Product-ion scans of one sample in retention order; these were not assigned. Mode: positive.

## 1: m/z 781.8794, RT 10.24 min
273.190=10; 317.200=8; 391.229=8; 429.293=9; 438.292=9; 460.310=8; 466.804=8; 475.301=8; 511.335=8; 540.367=9; 563.377=8; 603.408=8; 621.423=11; 670.953=9; 725.496=78; 725.828=100; 726.158=46; 726.237=9; 726.495=26; 755.859=9; 759.177=11; 778.051=24; 778.549=13; 779.035=9; 779.175=16; 779.539=17; 779.849=21; 780.195=8

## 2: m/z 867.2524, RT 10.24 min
133.112=14; 293.090=12; 301.170=12; 555.819=11; 621.421=11; 689.377=17; 720.487=11; 725.483=12; 740.533=14; 740.862=12; 759.504=12; 767.522=11; 775.512=15; 782.566=11; 786.522=11; 788.868=18; 790.213=27; 804.214=20; 808.191=11; 808.892=11; 809.553=17; 813.548=11; 835.583=15; 862.895=14; 863.886=13; 865.273=13; 865.603=38; 867.251=100

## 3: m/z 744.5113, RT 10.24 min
725.499=5; 725.824=4; 736.500=2; 740.168=3; 740.507=62; 740.838=100; 741.031=3; 741.174=63; 741.515=15; 741.841=9; 742.169=3; 743.007=2; 744.508=7

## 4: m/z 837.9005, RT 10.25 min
173.078=14; 482.330=11; 511.982=7; 575.369=9; 597.426=7; 612.416=8; 702.127=7; 725.493=13; 725.825=14; 726.148=20; 759.520=7; 774.187=6; 774.531=7; 783.519=8; 788.881=7; 789.541=12; 818.561=6; 820.038=7; 830.239=7; 833.567=19; 833.899=22; 834.076=6; 834.237=26; 834.608=14; 835.571=8; 835.894=11; 836.100=8; 837.908=100

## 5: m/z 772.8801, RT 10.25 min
166.132=12; 206.134=11; 496.331=11; 564.351=8; 698.797=10; 715.815=12; 721.467=9; 725.155=10; 725.500=21; 726.161=9; 764.575=8; 768.540=10; 768.837=14; 769.054=9; 769.186=42; 769.523=71; 769.855=100; 770.066=10; 770.193=60; 770.527=46; 770.854=21

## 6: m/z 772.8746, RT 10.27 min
87.043=11; 117.090=9; 186.121=13; 233.168=10; 244.165=9; 291.222=11; 431.280=17; 447.287=10; 512.336=9; 621.419=10; 725.492=14; 726.484=13; 737.499=10; 768.033=9; 768.849=22; 769.178=45; 769.295=10; 769.522=100; 769.854=56; 770.021=14; 770.192=46; 770.531=44; 770.855=10; 771.056=12; 772.875=11

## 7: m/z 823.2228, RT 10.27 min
117.093=12; 229.095=10; 253.145=11; 300.208=10; 437.286=9; 562.865=15; 699.321=10; 706.137=9; 725.496=13; 725.844=13; 726.160=13; 726.515=14; 769.850=10; 774.206=10; 774.545=14; 782.791=15; 794.541=15; 803.552=20; 803.882=28; 804.212=21; 818.894=43; 819.232=53; 819.443=10; 819.569=24; 820.580=16; 821.067=20; 821.574=14; 823.230=100

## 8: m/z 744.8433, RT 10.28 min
233.181=5; 389.246=4; 409.267=4; 465.292=3; 491.322=3; 621.416=3; 686.126=4; 700.837=3; 710.593=4; 725.493=16; 725.831=21; 726.155=10; 726.492=8; 726.831=5; 740.492=12; 740.836=100; 741.174=96; 741.258=3; 741.504=64; 741.845=19; 742.175=8; 742.518=4; 742.864=4; 743.171=7; 744.841=28

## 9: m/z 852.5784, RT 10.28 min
190.900=7; 197.114=7; 294.000=7; 359.204=7; 487.658=6; 497.311=8; 545.994=7; 619.401=11; 692.462=8; 724.999=7; 740.528=7; 740.850=14; 764.250=11; 766.822=8; 774.527=8; 777.044=8; 811.610=9; 817.509=7; 827.564=7; 837.828=7; 840.584=7; 848.245=8; 849.087=9; 849.224=9; 850.195=13; 850.595=26; 850.927=16; 852.576=100

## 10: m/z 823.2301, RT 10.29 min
103.078=7; 217.092=6; 333.079=5; 449.292=6; 473.919=5; 475.317=7; 546.382=6; 725.519=5; 725.831=7; 740.170=7; 762.526=5; 768.867=5; 774.235=6; 782.047=5; 803.869=19; 804.218=5; 804.551=8; 804.856=5; 818.561=6; 818.888=19; 819.223=26; 819.491=5; 819.561=39; 819.880=11; 821.051=5; 821.583=13; 823.225=100

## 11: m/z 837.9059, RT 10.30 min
87.043=5; 173.078=10; 201.131=4; 215.126=4; 232.166=5; 409.273=6; 495.008=5; 505.344=6; 711.922=4; 773.861=5; 778.525=5; 788.884=6; 789.535=11; 793.877=6; 796.682=5; 803.558=5; 818.557=6; 833.236=5; 833.526=5; 833.568=8; 833.902=12; 834.089=9; 834.241=7; 834.824=5; 835.111=5; 835.915=9; 836.270=13; 837.904=100

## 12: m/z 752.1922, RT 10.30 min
101.094=18; 175.127=16; 247.843=18; 282.179=19; 301.201=26; 311.193=22; 351.226=16; 395.261=18; 409.257=18; 447.302=25; 460.789=25; 467.314=25; 489.317=19; 505.339=18; 518.342=24; 547.362=20; 553.860=17; 563.384=18; 679.458=16; 725.837=76; 726.166=100; 726.496=37; 726.829=16; 748.514=23; 749.522=19; 749.840=91; 750.180=42; 750.507=40

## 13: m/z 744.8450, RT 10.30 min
173.107=7; 253.141=10; 255.156=6; 399.668=6; 447.291=6; 496.328=8; 725.249=6; 725.492=27; 725.828=29; 726.172=16; 726.499=10; 740.502=16; 740.843=100; 741.178=97; 741.508=41; 741.805=6; 741.857=7; 742.070=7; 742.170=6; 742.523=10; 742.859=10; 743.188=7; 744.836=73

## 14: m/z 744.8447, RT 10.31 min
117.092=6; 137.106=6; 233.176=5; 361.193=4; 389.248=6; 438.798=8; 452.782=4; 561.375=4; 603.400=6; 656.953=6; 658.044=4; 725.488=23; 725.830=9; 726.162=13; 726.509=6; 737.500=6; 740.491=10; 740.837=78; 741.174=100; 741.503=32; 741.854=19; 742.973=5; 743.168=6; 744.844=52

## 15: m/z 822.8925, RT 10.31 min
117.087=13; 233.175=8; 473.992=8; 511.338=9; 533.345=9; 559.521=12; 562.870=9; 603.480=8; 682.304=9; 726.176=11; 774.212=10; 774.552=10; 776.753=10; 779.485=9; 782.540=9; 803.537=8; 803.874=10; 818.554=42; 818.887=64; 819.173=17; 819.223=52; 819.553=22; 819.796=9; 819.882=10; 820.986=10; 821.096=10; 821.250=10; 822.894=100

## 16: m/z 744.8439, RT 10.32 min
117.091=9; 186.120=5; 511.340=4; 692.452=4; 725.017=4; 725.495=48; 725.826=40; 726.167=18; 726.502=7; 726.544=7; 726.838=4; 737.495=4; 738.484=4; 740.172=4; 740.496=12; 740.837=64; 741.175=100; 741.508=51; 741.709=5; 741.839=16; 742.014=5; 742.168=8; 742.994=8; 743.192=5; 743.251=5; 744.842=96

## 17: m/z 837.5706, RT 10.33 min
173.076=18; 306.209=8; 366.739=8; 395.250=8; 419.266=8; 455.315=10; 710.460=8; 725.513=12; 725.817=28; 726.702=8; 740.508=9; 754.817=8; 759.515=15; 773.874=9; 783.526=11; 818.221=12; 833.226=11; 833.553=12; 833.598=19; 833.894=25; 834.077=10; 834.587=29; 835.578=22; 837.567=100

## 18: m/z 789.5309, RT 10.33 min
117.092=3; 229.824=3; 360.263=2; 361.213=3; 487.328=4; 503.322=3; 549.355=3; 621.422=3; 661.444=3; 719.903=3; 740.495=2; 740.551=3; 765.525=5; 769.189=2; 774.218=3; 782.541=4; 785.515=4; 786.061=3; 786.867=4; 787.044=3; 787.214=10; 787.558=6; 787.875=9; 787.933=3; 789.539=100

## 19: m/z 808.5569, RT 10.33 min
228.164=8; 307.692=8; 349.878=7; 432.789=6; 551.711=8; 571.060=14; 582.591=7; 755.183=7; 759.520=7; 759.845=10; 788.861=16; 789.209=19; 789.545=27; 791.521=7; 803.865=7; 804.215=33; 804.547=68; 804.879=41; 805.047=10; 805.234=16; 805.564=11; 805.605=9; 806.564=24; 808.548=100

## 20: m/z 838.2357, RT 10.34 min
94.933=6; 137.092=7; 173.080=12; 438.266=5; 439.311=5; 445.281=5; 457.301=7; 493.326=5; 628.723=6; 655.989=7; 725.816=7; 726.148=11; 761.391=6; 768.035=5; 781.554=6; 783.867=6; 789.204=16; 790.936=6; 795.249=6; 824.544=5; 834.618=6; 835.074=7; 835.294=5; 835.603=7; 836.064=6; 836.241=12; 836.580=13; 838.236=100

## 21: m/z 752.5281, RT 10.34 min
99.082=31; 117.090=44; 175.134=21; 217.102=18; 247.161=18; 276.862=18; 325.212=24; 438.778=18; 460.311=17; 467.805=31; 496.328=28; 496.832=30; 525.346=33; 554.351=18; 556.758=19; 725.822=100; 726.166=74; 726.501=47; 726.823=23; 729.838=18; 749.034=23; 749.190=23; 749.413=18; 749.504=43; 749.529=50; 749.822=26; 750.506=41; 750.723=24

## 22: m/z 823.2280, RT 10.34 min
99.077=7; 115.081=6; 160.112=5; 299.190=4; 307.197=5; 384.268=5; 488.346=6; 537.709=5; 725.498=7; 733.513=6; 734.182=5; 774.184=7; 774.555=5; 774.863=6; 782.533=8; 803.895=4; 804.541=5; 804.635=4; 808.548=4; 816.193=5; 818.883=14; 819.044=5; 819.225=15; 819.544=7; 819.895=6; 821.043=8; 821.574=13; 823.229=100

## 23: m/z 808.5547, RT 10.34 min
115.074=14; 157.122=9; 175.134=8; 215.146=11; 301.008=11; 359.230=8; 375.254=8; 414.276=8; 725.829=15; 750.488=8; 755.503=13; 759.533=10; 783.523=9; 788.848=8; 789.192=10; 789.526=20; 803.861=11; 804.211=17; 804.549=78; 804.641=11; 804.888=50; 805.230=15; 805.553=13; 806.055=10; 806.571=33; 806.877=11; 806.942=8; 808.551=100

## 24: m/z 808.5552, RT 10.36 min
87.046=8; 219.019=7; 228.820=10; 238.819=7; 261.133=7; 409.277=8; 749.820=7; 759.538=10; 760.182=11; 760.531=14; 773.339=7; 788.876=20; 789.200=14; 789.550=7; 790.203=10; 803.056=7; 803.452=8; 803.870=10; 804.217=8; 804.550=54; 804.892=10; 805.068=7; 805.214=24; 805.530=12; 806.060=10; 806.542=19; 806.857=9; 808.550=100

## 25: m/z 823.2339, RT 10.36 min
309.095=5; 415.272=4; 476.335=6; 550.700=5; 584.379=5; 672.790=5; 686.138=4; 724.116=4; 725.839=4; 726.515=6; 727.161=5; 740.512=11; 759.831=5; 760.521=8; 774.186=4; 775.233=5; 788.225=5; 804.547=6; 818.912=12; 819.226=10; 819.575=12; 819.893=8; 820.085=4; 820.573=12; 821.228=7; 821.575=16; 823.226=100

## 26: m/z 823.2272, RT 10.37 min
436.338=3; 466.348=3; 678.458=3; 756.998=3; 774.515=3; 775.203=3; 777.533=3; 803.541=3; 804.206=3; 819.236=4; 819.549=12; 819.903=5; 820.104=5; 820.209=3; 820.542=6; 820.590=5; 820.866=6; 821.070=4; 821.264=6; 821.324=3; 821.576=12; 821.696=3; 823.225=100

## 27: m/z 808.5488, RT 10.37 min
206.140=9; 256.153=8; 265.309=9; 273.141=9; 385.304=9; 407.259=9; 473.979=11; 609.739=8; 682.182=9; 725.829=11; 749.501=14; 759.841=8; 760.181=13; 788.858=8; 789.201=16; 804.053=15; 804.229=8; 804.542=39; 804.880=18; 805.574=21; 806.235=15; 806.574=11; 808.546=100

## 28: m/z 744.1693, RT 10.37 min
117.090=4; 175.129=3; 429.279=3; 467.316=3; 467.810=4; 496.337=3; 621.402=4; 623.425=3; 696.972=4; 720.830=3; 724.495=5; 725.500=8; 725.828=20; 726.151=5; 726.502=6; 740.177=25; 740.504=100; 740.736=4; 740.843=67; 741.025=3; 741.173=33; 741.507=12; 741.857=7; 742.026=4; 742.179=3; 742.487=4; 744.174=39

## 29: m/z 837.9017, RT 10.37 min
99.081=5; 173.075=4; 233.171=3; 305.876=3; 322.216=4; 401.746=4; 505.330=4; 511.303=3; 551.700=3; 679.461=3; 744.499=4; 758.655=5; 775.604=4; 783.188=4; 783.880=5; 788.894=4; 793.874=3; 815.511=4; 833.213=4; 833.895=5; 835.080=5; 835.566=9; 836.103=5; 836.255=5; 837.902=100

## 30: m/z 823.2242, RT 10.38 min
101.064=5; 157.122=5; 234.846=4; 244.159=5; 349.891=4; 349.912=4; 506.003=4; 510.833=4; 686.437=4; 735.704=4; 760.550=4; 768.845=5; 769.511=5; 774.915=4; 779.001=4; 780.092=4; 801.505=4; 803.555=4; 818.894=7; 819.136=5; 819.208=4; 820.065=4; 820.530=5; 821.078=5; 821.261=5; 821.567=11; 821.633=4; 823.227=100

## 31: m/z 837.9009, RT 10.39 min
173.078=8; 311.041=4; 336.927=4; 526.378=4; 547.362=5; 548.356=5; 572.350=4; 698.032=4; 725.498=4; 727.516=5; 731.055=5; 759.855=5; 778.534=4; 779.186=5; 783.877=7; 789.194=5; 813.535=4; 834.556=5; 834.595=6; 835.062=7; 835.587=6; 835.787=4; 835.849=4; 835.899=6; 836.075=9; 836.237=6; 837.904=100

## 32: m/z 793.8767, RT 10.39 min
99.091=9; 301.858=8; 371.240=9; 389.796=8; 563.377=12; 740.164=12; 740.865=8; 744.851=10; 751.241=12; 774.192=49; 774.527=25; 774.857=35; 788.223=9; 789.204=11; 789.543=49; 789.879=100; 790.207=68; 790.353=10; 790.540=43; 791.550=17; 792.228=16; 793.881=85

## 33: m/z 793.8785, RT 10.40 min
230.164=5; 409.282=5; 447.291=6; 448.315=5; 532.373=5; 725.512=7; 737.476=5; 740.511=9; 740.850=11; 744.845=7; 745.517=6; 774.194=17; 774.531=20; 774.864=18; 775.163=5; 789.226=8; 789.548=19; 789.876=71; 790.056=8; 790.215=43; 790.545=26; 790.868=8; 791.209=6; 791.511=7; 791.566=7; 792.068=6; 793.874=100

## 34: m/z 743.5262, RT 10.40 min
99.074=4; 108.085=7; 244.170=5; 302.203=5; 305.872=5; 402.939=3; 438.283=5; 554.373=5; 621.420=4; 691.782=4; 693.859=5; 720.436=4; 725.498=12; 725.846=10; 740.174=88; 740.270=4; 740.505=100; 740.840=67; 741.177=33; 741.513=15; 741.774=4; 741.905=5

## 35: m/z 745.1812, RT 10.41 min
99.085=3; 115.076=3; 313.223=2; 357.229=2; 372.245=2; 591.405=2; 661.438=2; 725.500=9; 725.737=3; 725.834=9; 726.172=5; 726.499=5; 726.979=2; 737.503=3; 741.179=4; 741.503=4; 741.840=6; 742.192=2; 742.507=3; 742.839=2; 743.011=2; 743.175=4; 743.209=3; 743.519=3; 745.180=100

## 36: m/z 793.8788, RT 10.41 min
155.066=10; 172.111=9; 248.156=9; 255.157=12; 258.828=10; 271.841=9; 404.262=8; 493.347=12; 525.873=13; 740.493=13; 745.182=15; 768.877=9; 774.201=19; 774.527=23; 774.866=21; 784.627=10; 786.849=10; 789.534=58; 789.691=9; 789.877=95; 790.044=15; 790.200=67; 790.517=13; 791.247=9; 791.554=16; 791.620=9; 792.039=13; 793.883=100

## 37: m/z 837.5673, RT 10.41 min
81.039=6; 174.077=6; 209.118=7; 315.706=6; 429.955=7; 602.762=7; 621.408=7; 700.972=6; 742.310=6; 759.172=9; 759.510=8; 760.191=10; 771.170=6; 771.502=6; 779.830=9; 793.223=7; 807.883=6; 833.218=6; 833.571=19; 833.916=7; 834.220=12; 834.540=11; 835.597=16; 835.914=16; 837.569=100

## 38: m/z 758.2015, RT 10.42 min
101.097=44; 115.074=43; 117.089=58; 364.243=63; 387.255=55; 437.279=47; 445.275=39; 466.298=38; 487.328=40; 621.431=47; 679.476=38; 720.812=44; 737.498=50; 738.499=63; 754.016=39; 754.851=100; 755.185=71; 755.230=43; 755.303=42; 755.530=62

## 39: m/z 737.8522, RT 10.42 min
247.828=22; 248.164=19; 313.200=19; 409.277=56; 437.782=25; 447.296=24; 466.304=27; 467.820=23; 506.009=17; 525.852=24; 554.373=19; 583.413=17; 619.400=20; 621.417=30; 634.924=18; 679.467=17; 690.972=20; 692.952=26; 699.457=17; 734.033=69; 734.520=39; 734.694=21; 734.824=82; 734.927=17; 735.162=100; 735.305=27; 735.505=95; 735.829=25

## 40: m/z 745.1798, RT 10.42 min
99.080=4; 101.096=3; 108.085=2; 115.075=3; 117.091=3; 215.146=2; 243.158=2; 325.214=2; 363.918=2; 383.263=2; 389.258=2; 438.291=2; 445.279=2; 691.470=2; 725.499=3; 725.835=3; 726.154=3; 726.828=2; 741.176=3; 741.511=2; 741.844=2; 742.863=2; 743.203=3; 743.523=4; 745.179=100

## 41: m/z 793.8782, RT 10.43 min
99.080=7; 438.292=6; 471.224=6; 496.348=6; 550.713=6; 554.365=7; 596.392=7; 621.427=10; 725.496=11; 739.479=7; 745.164=6; 774.538=9; 774.870=7; 789.216=8; 789.483=8; 789.540=23; 789.874=49; 790.014=10; 790.064=15; 790.216=20; 790.534=7; 790.891=8; 791.890=9; 792.219=13; 793.876=100

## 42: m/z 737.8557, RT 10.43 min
117.093=33; 217.100=28; 233.173=47; 267.181=29; 284.974=29; 286.865=37; 302.200=34; 305.869=45; 306.200=39; 325.221=77; 363.984=29; 409.771=29; 447.290=49; 467.804=35; 496.333=63; 641.427=28; 678.470=42; 729.008=32; 734.516=78; 734.833=58; 735.001=29; 735.113=32; 735.166=72; 735.499=100; 735.810=36; 736.000=67; 736.045=34; 736.154=28

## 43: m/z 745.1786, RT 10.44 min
87.044=2; 99.080=1; 115.073=2; 117.092=2; 195.161=2; 325.222=2; 467.299=2; 496.808=2; 612.388=1; 621.420=2; 679.451=2; 725.493=5; 726.161=5; 726.491=2; 738.192=1; 738.533=1; 740.087=1; 740.845=2; 741.509=5; 741.845=1; 742.820=2; 742.861=2; 743.020=2; 743.201=4; 743.520=6; 745.179=100

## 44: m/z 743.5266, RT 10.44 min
99.079=9; 157.106=11; 175.133=11; 233.176=10; 273.189=9; 318.229=8; 383.247=10; 447.302=13; 487.330=9; 507.361=8; 621.425=12; 654.485=9; 670.452=8; 726.158=17; 735.484=8; 740.035=10; 740.175=100; 740.234=9; 740.503=85; 740.739=10; 740.839=41; 741.176=26; 741.512=18

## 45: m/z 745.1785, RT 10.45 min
99.080=1; 157.125=2; 175.135=1; 215.147=1; 233.178=1; 331.221=1; 380.253=1; 383.269=1; 447.289=2; 496.326=1; 612.410=1; 621.414=2; 712.012=1; 724.835=1; 725.513=2; 725.828=1; 726.167=1; 735.386=1; 737.498=2; 741.190=1; 741.501=2; 742.156=1; 742.836=1; 743.021=1; 743.191=4; 743.523=4; 745.176=100

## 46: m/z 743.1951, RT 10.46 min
81.031=14; 117.090=16; 193.117=12; 195.809=13; 207.132=13; 244.172=12; 271.154=12; 331.207=15; 621.415=12; 630.857=12; 725.488=13; 725.826=24; 728.368=11; 737.519=12; 739.329=16; 739.512=17; 739.580=14; 739.995=21; 740.173=71; 740.510=100; 740.842=65; 741.174=32; 743.193=22

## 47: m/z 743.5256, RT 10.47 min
99.080=16; 117.096=13; 175.123=14; 267.177=10; 313.221=11; 325.222=10; 387.244=12; 389.254=19; 402.955=10; 525.369=10; 725.837=13; 737.503=10; 738.498=16; 739.837=11; 740.017=13; 740.177=65; 740.241=14; 740.505=100; 740.835=29; 741.015=9; 741.172=21; 741.506=29; 743.534=19

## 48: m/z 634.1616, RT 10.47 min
81.032=26; 139.035=38; 152.063=25; 251.052=44; 267.013=31; 277.100=32; 286.945=27; 300.696=38; 352.789=26; 365.719=26; 366.156=37; 412.915=31; 445.292=28; 449.299=29; 525.849=26; 531.355=26; 544.335=26; 583.728=27; 586.016=38; 608.081=52; 628.966=29; 630.953=100; 631.130=26; 631.356=36; 631.455=72; 631.954=54; 632.037=42; 632.452=77

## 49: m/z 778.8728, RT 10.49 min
87.046=5; 117.090=5; 293.190=4; 351.753=4; 505.342=5; 553.363=5; 621.437=5; 629.098=5; 720.452=5; 725.513=6; 725.836=9; 758.167=4; 759.505=8; 759.843=10; 760.203=7; 774.203=5; 774.424=4; 774.537=19; 774.869=100; 775.199=70; 775.535=29; 775.872=10; 776.050=8; 776.191=8; 776.559=10; 777.212=6; 778.867=36

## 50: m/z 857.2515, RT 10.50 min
117.092=19; 704.229=17; 736.259=20; 744.846=43; 745.163=20; 745.514=32; 759.541=22; 759.847=34; 792.871=17; 793.850=18; 798.884=23; 800.529=17; 808.887=33; 818.319=17; 822.066=17; 830.095=20; 837.559=18; 837.877=17; 838.228=17; 852.916=78; 853.238=91; 853.582=34; 853.860=20; 854.604=19; 855.253=23; 855.339=37; 855.594=44; 857.253=100
